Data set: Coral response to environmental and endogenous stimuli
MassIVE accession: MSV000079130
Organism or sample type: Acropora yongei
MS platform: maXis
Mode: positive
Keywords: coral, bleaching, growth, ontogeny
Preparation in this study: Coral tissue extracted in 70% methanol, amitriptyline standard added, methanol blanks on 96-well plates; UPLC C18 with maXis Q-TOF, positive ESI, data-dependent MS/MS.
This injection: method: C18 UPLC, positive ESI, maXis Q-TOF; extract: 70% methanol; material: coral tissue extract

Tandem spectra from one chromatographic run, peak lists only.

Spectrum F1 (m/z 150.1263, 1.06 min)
strong (>30%): 134.0973 135.1031
medium (5-30%): 91.0535 93.0642 104.0086 106.0645 107.0759 116.9301 118.0662 120.0817 121.0854 134.9466 136.1078 136.1306 146.9803 150.1265
weak (<5%): 89.0948 120.1565 126.9426 134.1202

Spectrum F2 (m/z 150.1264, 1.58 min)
strong (>30%): 134.0963 135.1048
medium (5-30%): 91.0518 93.0702 94.0674 105.0600 105.9500 107.0761 116.9399 118.0651 118.9295 119.0706 120.0803 121.0782 122.0314 133.9638 134.9099 136.1079 136.1819 138.9667 150.1289
weak (<5%): 119.8341 135.9405

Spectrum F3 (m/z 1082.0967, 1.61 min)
strong (>30%): 144.0815 161.1072
medium (5-30%): 107.9629 115.0506 145.0875 145.1574 155.0604 157.0854 160.1647 162.1091 163.1125 171.0062 906.6262 908.8267 909.6968 923.0219

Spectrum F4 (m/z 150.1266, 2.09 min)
strong (>30%): 134.0960 135.1044
medium (5-30%): 106.0668 109.0638 116.9325 118.0651 119.0684 120.0827 120.9390 121.0844 122.0182 134.9399 135.0347 136.0055 136.1064 150.1297
weak (<5%): 104.0108 107.0715 134.0652 137.0100

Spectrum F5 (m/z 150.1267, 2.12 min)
strong (>30%): 134.0970 135.1047
medium (5-30%): 91.0545 94.0615 94.0770 95.0815 105.0546 116.9260 117.0681 120.0454 120.0813 134.9445 135.0532 136.1090 136.1285 137.1451 148.1070 150.1262
weak (<5%): 107.0806 120.1588 142.8646

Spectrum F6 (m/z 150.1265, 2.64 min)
strong (>30%): 134.0970 135.1051 150.1269
medium (5-30%): 94.0730 107.0713 116.9323 118.0692 120.0811 121.9367 134.9467 135.1294 135.8939 136.1046 137.1193 138.0928
weak (<5%): 132.0791 138.1770

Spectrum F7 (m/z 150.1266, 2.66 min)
strong (>30%): 134.0970 135.1041
medium (5-30%): 91.0517 106.0642 107.0734 117.0723 118.9662 119.0689 120.0780 121.0880 122.1016 134.9421 136.1064 137.1613 148.1118 150.1297
weak (<5%): 134.1480

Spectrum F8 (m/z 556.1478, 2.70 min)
strong (>30%): 136.0621
medium (5-30%): 119.0346 137.0594 185.0585 195.0304 202.1253 216.0983 226.1178 299.1036 311.1800 312.9695 353.0076 380.8620 402.9860 410.8665 412.1624 448.8168 455.0529 489.9619 499.7456 532.8101

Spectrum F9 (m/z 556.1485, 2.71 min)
strong (>30%): 136.0620
medium (5-30%): 99.0538 127.0459 137.0444 137.0522 137.0629 137.9713 207.0734 225.0864 226.0908 242.1482 247.9771 304.1219 306.8559 357.0310 376.8372 379.0154 383.3789 390.0083 401.9080 407.8344 414.8535 422.8568 426.8316 450.8258 518.7779
weak (<5%): 327.0919 397.0196 407.8626 436.7606 507.1401 538.2582

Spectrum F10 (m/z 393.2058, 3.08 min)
strong (>30%): 393.2113
medium (5-30%): 120.0738 123.0778 129.1000 136.0750 139.0042 139.0370 139.0746 149.0252 153.0669 167.0372 188.0922 195.1027 208.1079 209.0737 212.1177 215.9697 222.9033 226.9955 230.9434 233.1078 248.9905 252.1375 261.0795 269.1674 276.8817 277.1036 278.8855 304.8687 315.0467 315.1527 329.1769 333.8500 346.8428 368.9975 378.2411

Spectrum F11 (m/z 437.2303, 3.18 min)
strong (>30%): 121.0856 125.0218 127.0864 129.1011 132.9866 141.1003 144.0684 159.1011 167.0784 170.0550 187.0674 197.1345 200.1722 211.1478 212.0858 214.1544 237.1237 260.0836 265.0984 277.1401 283.0989 293.8711 305.0981 310.1384 329.1433 345.1918 347.9111 359.1439 372.3349 383.0753 383.2662 383.8118 385.2245 386.1899 396.2113 415.1822

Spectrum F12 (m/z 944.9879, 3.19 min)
strong (>30%): 183.1656 471.2031 560.7481 629.9788 644.0276 678.9272 739.8649 776.9109 791.1261 792.6214 793.7031 798.7066 835.3038 845.8397 859.3561 939.8715 944.9937
medium (5-30%): 354.3626 690.7599 720.7139 782.6628 859.8287

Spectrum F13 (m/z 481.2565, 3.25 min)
strong (>30%): 124.0491 127.0348 128.0372 128.1070 129.1046 137.0403 147.0795 161.1283 169.1712 180.1828 182.0818 199.1206 221.0857 221.1805 230.1126 252.1535 262.8835 263.1449 264.1143 272.1699 281.9583 294.1510 318.9373 327.1817 327.9494 340.1449 341.2285 342.2255 347.0765 359.1817 367.2184 379.2289 380.9128 384.1356 415.1215 418.9906

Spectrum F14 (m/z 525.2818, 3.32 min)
strong (>30%): 525.2895
medium (5-30%): 107.9690 129.1022 153.1038 167.1169 183.1440 203.0714 225.1730 235.1175 253.1370 253.1623 255.1866 267.1305 270.1019 282.1385 285.1345 292.0757 296.1166 300.1887 321.1587 326.0490 342.9250 350.2795 350.6893 350.9875 351.9203 357.1866 359.2191 368.0079 379.8838 397.2218 451.1175 454.8066 461.2978 464.2603 499.2385

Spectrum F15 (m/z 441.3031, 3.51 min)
strong (>30%): 116.0704 185.1665 213.1604
medium (5-30%): 147.0843 186.1676 193.1423 199.1811 214.1671 227.1776 229.1550 299.1139 320.1147 325.0221
weak (<5%): 120.0847 121.0812 157.1750 159.1739 182.0951 187.1014 216.0486 217.0854 227.0614 245.0556 251.0926 259.0671 263.1641 299.0072 330.9111 335.1130 339.2167 377.2006 381.1456 403.8215 415.1050 436.2188 436.6900

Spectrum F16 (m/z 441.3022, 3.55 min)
strong (>30%): 116.0680 185.1638 213.1591 229.1497
medium (5-30%): 106.0688 109.0658 120.0847 123.0403 129.1034 169.0935 186.1666 209.1255 214.1583 215.1574 223.0816 227.0675 240.9205 241.0193 242.0957 252.9124 253.2290 254.0150 268.1334 271.1595 273.8831 279.1714 280.1166 303.0784 305.1816 321.8904 353.2359 364.9109 365.1466 365.2227 366.9095 439.2384

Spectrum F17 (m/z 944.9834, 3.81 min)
strong (>30%): 281.0999 328.9121 373.1646 381.1339 389.1835 395.1660 412.2068 445.2655 594.2458 598.8245 598.9804 623.0446 643.2144 648.7733 685.1534 692.0154 709.3838 752.9734 778.4756 891.5820 928.5873 942.7225

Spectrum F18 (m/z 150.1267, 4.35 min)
strong (>30%): 134.0968 135.1046
medium (5-30%): 120.0813 136.1088 150.1279
weak (<5%): 91.0558 93.0673 94.0616 107.0713 107.0844 108.0777 115.0530 119.0749 121.0846 122.0981 132.0816 133.0899 134.9422 135.0763 147.1012 148.1127

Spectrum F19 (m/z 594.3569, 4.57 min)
strong (>30%): 132.1038 558.3484 576.3513 577.3524
medium (5-30%): 104.1098 105.1056 133.1162 135.0809 143.0787 175.1217 178.1054 193.0869 218.0364 227.1993 231.1036 269.0922 289.1107 297.1209 327.1315 408.1360 409.3914 411.1206 420.2050 438.4717 441.2473 449.1837 450.0445 451.2401 453.2843 454.7812 471.8034 501.0010 559.3445 560.3530 578.3585 591.3903

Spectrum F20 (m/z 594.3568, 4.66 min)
strong (>30%): 132.1027 558.3381 559.3437 576.3505 577.3557 594.3629
medium (5-30%): 45.0612 104.1067 192.9351 195.1362 207.0557 257.0660 278.1251 280.9200 305.0635 306.0341 310.1245 329.1507 340.3542 362.1373 365.2000 391.2241 398.0835 403.2101 404.2018 427.1200 441.3188 465.1060 472.9242 488.0128 500.2623 509.2807 525.0800 538.3235 574.9134 578.3631

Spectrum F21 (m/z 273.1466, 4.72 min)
strong (>30%): 91.0517 105.0682 107.0835 113.9860 119.0869 133.1059 159.1186 181.1028 204.1145 215.1457 223.1109 231.1401 235.1251 244.1342 253.1359
medium (5-30%): 166.1023 206.1163 228.2535 233.1359

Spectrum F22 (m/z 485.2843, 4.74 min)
strong (>30%): 135.0116 140.9916 148.1167 165.1316 205.1186 237.0747 251.1254 251.1652 305.0842 338.2681 379.8840 391.2160 407.1839 411.1168 412.2841 413.2875 424.2250 432.0819
medium (5-30%): 138.1280 139.0793 167.1041 181.1538 197.0814 221.1123 225.1672 237.1145 278.8755 279.1481 319.2394 337.2148 339.1105 365.1124 374.1150 409.2023 411.1935 443.2941

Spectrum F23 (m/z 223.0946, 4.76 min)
strong (>30%): 149.0258
medium (5-30%): 56.0774 101.9479 104.0352 107.0468 121.0278 122.9499 123.9449 128.9848 134.9423 138.9362 138.9855 139.0747 140.1375 140.9586 146.0772 147.9836 150.0264 151.0278 152.1378 161.0475 163.9549 166.0665 167.0348 170.9630 174.9823 178.9029 179.0014 183.0230 194.9889 213.0899 217.1032 221.0680

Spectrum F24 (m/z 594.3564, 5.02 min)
strong (>30%): 594.3636
medium (5-30%): 104.1081 120.0476 121.1007 148.0804 157.0917 195.0610 219.0957 240.1919 242.0337 263.1512 270.1412 273.1622 275.1360 283.0787 292.1541 304.1915 311.1766 326.7970 361.1947 367.1686 377.1929 377.2200 378.2217 419.0392 426.3098 440.2238 460.8834 478.1925 489.7065 495.1872 499.8703 504.2582 512.1497 535.3246 553.1488

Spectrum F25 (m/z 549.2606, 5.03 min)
strong (>30%): 549.2667
medium (5-30%): 95.0893 109.9990 156.0608 189.1282 195.1417 201.0320 209.0795 217.1999 246.1192 251.1211 259.1602 260.0933 293.0632 313.8963 337.0906 341.9200 347.9594 349.1930 351.2041 358.1256 360.3670 385.2103 390.9879 401.1427 407.2201 422.0840 424.4793 425.1807 439.1575 441.1431 489.2464 494.2799 510.8267 547.2560 547.3228

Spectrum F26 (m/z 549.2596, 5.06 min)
strong (>30%): 104.1102 107.9732 112.0835 117.0723 185.0314 189.1289 195.0081 195.0915 195.1165 221.1093 237.0930 280.9164 285.1013 310.9940 319.1078 329.1793 330.2562 357.2455 358.1277 359.1424 362.9745 385.8339 393.2141 401.1823 417.8342 420.2541 424.4832 429.3723 431.1722 433.1332 445.5301 453.2505 465.2644 489.2089 534.3317 547.2590

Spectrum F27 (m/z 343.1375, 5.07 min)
strong (>30%): 240.2329
medium (5-30%): 97.0673 104.1082 110.9717 117.0767 129.0729 147.0360 147.0794 147.1215 153.0925 156.0358 160.0891 169.1064 183.1709 197.0757 207.1108 209.0794 209.1340 218.1599 228.0701 230.9481 233.1200 236.1654 241.2355 245.0805 262.9349 265.1987 272.9352 296.1578 296.9048 300.9064 312.0759 323.1412 323.2235 335.0547 341.2687

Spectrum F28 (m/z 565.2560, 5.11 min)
strong (>30%): 439.1590
medium (5-30%): 95.0097 123.1153 140.1421 151.0326 177.0840 181.0814 202.0462 254.0720 265.0399 275.0798 278.2178 281.1734 321.1659 331.8712 338.0924 350.8982 351.1703 381.1961 384.1822 393.1668 393.8537 396.8355 409.1418 416.9153 419.1859 425.3282 440.1645 445.8326 455.8897 463.2833 464.1662 519.9573 538.2573 549.2847 565.2552

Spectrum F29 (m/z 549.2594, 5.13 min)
strong (>30%): 547.2525
medium (5-30%): 98.9826 104.1123 121.0287 123.0829 124.0845 134.0351 140.1435 144.0660 149.0968 194.0921 224.0964 226.1238 249.0344 249.1884 251.0926 257.1105 271.2316 275.0634 284.0909 309.1997 337.1746 342.0707 359.1405 365.1275 369.8850 375.4171 402.9142 449.1754 453.0006 467.0090 485.2774 487.3049 491.8448 532.3647 534.3466

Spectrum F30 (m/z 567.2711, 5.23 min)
strong (>30%): 358.1227 441.1744
medium (5-30%): 91.0555 120.0825 137.0611 139.0363 155.0728 201.0357 202.0377 239.1290 243.0844 245.0639 259.0832 263.1189 263.1641 265.1339 274.1037 275.0738 279.1215 287.1279 291.1650 311.1309 331.0989 332.1105 350.1977 375.1395 397.1466 404.1975 411.8918 463.2191 502.3160 512.7444 521.2105 522.2288 549.2794 565.2521

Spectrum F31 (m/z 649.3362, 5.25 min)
strong (>30%): 133.1019 135.1172 149.1304 163.0610 215.1802 233.1903 234.1941 251.2051 307.2264 325.2377
medium (5-30%): 99.0843 105.0710 109.0992 115.0421 129.0521 131.0909 140.1470 147.1156 162.1379 165.0507 166.1319 175.1510 189.1683 191.1437 205.1971 216.1829 231.1735 236.1565 239.1754 307.2783 311.0645 318.1419 359.1781 442.0383 563.2349 647.3433

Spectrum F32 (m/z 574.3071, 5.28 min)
strong (>30%): 184.0733
medium (5-30%): 98.0975 104.1033 107.0858 109.0991 140.1458 153.0867 157.1341 177.0946 186.2218 191.1066 197.1149 209.0795 242.9263 309.1333 312.1258 313.1175 351.1630 363.2552 367.1724 367.9547 368.0540 369.8047 413.4282 418.2087 438.6886 442.3435 443.2522 449.2240 451.2403 462.0207 495.0898 497.7148 515.3118 556.3598 571.2589

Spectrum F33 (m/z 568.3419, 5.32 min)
strong (>30%): 442.2450 443.2549
medium (5-30%): 104.1088 132.1044 133.1082 133.9798 135.1156 176.0975 181.0841 202.0886 209.0823 221.1241 239.0908 250.1317 255.1263 271.1103 293.1005 306.1528 308.6715 320.1645 329.0818 333.1631 346.1833 347.1875 361.2083 369.1734 376.8335 407.3926 426.8482 433.2368 442.1807 453.2928 507.3330 534.3456 566.2847 568.3472

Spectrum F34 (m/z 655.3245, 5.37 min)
strong (>30%): 115.0374 119.0861 127.0371 145.0503 145.1029 147.1180 155.0858 161.1333 215.1777 229.1970 257.1901 331.2266
medium (5-30%): 91.0384 97.0272 105.0731 109.0289 121.1006 122.1060 123.1153 129.0538 133.1004 135.1156 145.0697 149.0963 159.1189 162.1389 164.1510 173.1310 183.0694 185.1315 187.1138 197.1316 239.1906 255.1719 332.2271 476.2881

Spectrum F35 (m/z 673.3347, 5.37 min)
strong (>30%): 105.0673 133.1013 145.1033 147.1168 161.1326 163.0613 173.1339 183.1199 187.1463 215.1801 216.1833 229.1958 239.1803 257.1895 275.2032 331.2224 349.2371 350.2396 493.2795
medium (5-30%): 121.0985 135.1196 137.1328 145.0491 149.1340 159.1181 163.1472 175.1463 185.1001 185.1348 187.1155 193.1238 199.1457 201.1706 213.1626 258.1928 671.3279

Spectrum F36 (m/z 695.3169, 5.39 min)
strong (>30%): 695.3240
medium (5-30%): 356.1468 534.2643
weak (<5%): 123.0821 163.0740 185.1179 203.0486 246.1001 277.1166 297.1207 304.0974 328.1796 341.2059 349.1739 352.1664 355.8172 357.6515 365.1034 366.0746 367.1759 373.1797 383.1955 391.2116 393.1933 406.9465 437.3011 447.0558 453.2373 481.3567 485.2505 533.2765 560.2762 587.7091 680.5660 689.5512 692.3625

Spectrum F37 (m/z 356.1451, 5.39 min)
strong (>30%): 147.0311 156.0407 158.9961 237.0601 275.1240 356.1441
medium (5-30%): 109.0990 116.0302 131.0003 133.1012 140.1443 166.0790 167.0293 169.0985 171.0034 180.0330 182.0305 184.0877 189.0157 191.0394 197.1202 200.0425 209.0619 211.0434 219.0583 228.0566 230.0458 243.0159 275.1951 287.1681 293.0580 311.0657 313.1506 321.0551 331.1520 332.1573

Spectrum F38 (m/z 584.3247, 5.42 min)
strong (>30%): 184.0731
medium (5-30%): 104.1059 119.0856 124.9994 126.9809 137.0587 176.0393 177.1660 184.1121 185.0784 191.0376 192.9431 207.0984 215.1835 221.1506 235.1479 241.1056 243.1308 247.0409 258.1165 264.1689 265.1856 277.1357 353.2281 366.9244 376.2116 427.1934 508.0457 518.2476 521.2966 533.2693 539.2790 561.3934 566.3214 567.3214 581.3444

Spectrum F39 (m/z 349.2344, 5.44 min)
strong (>30%): 105.0691 117.0705 119.0850 129.0710 131.0863 133.1005 143.0853 145.1010 155.0862 159.1178 161.1329 163.1494 173.1339 175.1463 187.1503 215.1775 229.1978 239.1790
medium (5-30%): 91.0560 107.0825 109.1005 121.1012 135.1162 147.1176 149.1316 168.0934 175.0462 183.1169 187.1113 198.1416 211.0581 213.1665 216.1824 217.0548 229.1602 241.1899

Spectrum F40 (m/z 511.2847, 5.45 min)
strong (>30%): 119.0847 121.1021 131.0851 133.1014 135.1126 137.0926 145.0999 147.1168 159.1155 161.1317 171.1171 173.1319 175.1124 183.1169 187.1497 197.1321 211.1517 213.1633 215.1786 229.1946 239.1783 241.1981 257.1880 259.2074
medium (5-30%): 105.0681 107.0860 109.1004 134.1031 149.1385 170.1073 173.0944 175.1474 199.1472 203.1388 207.1399 216.1864
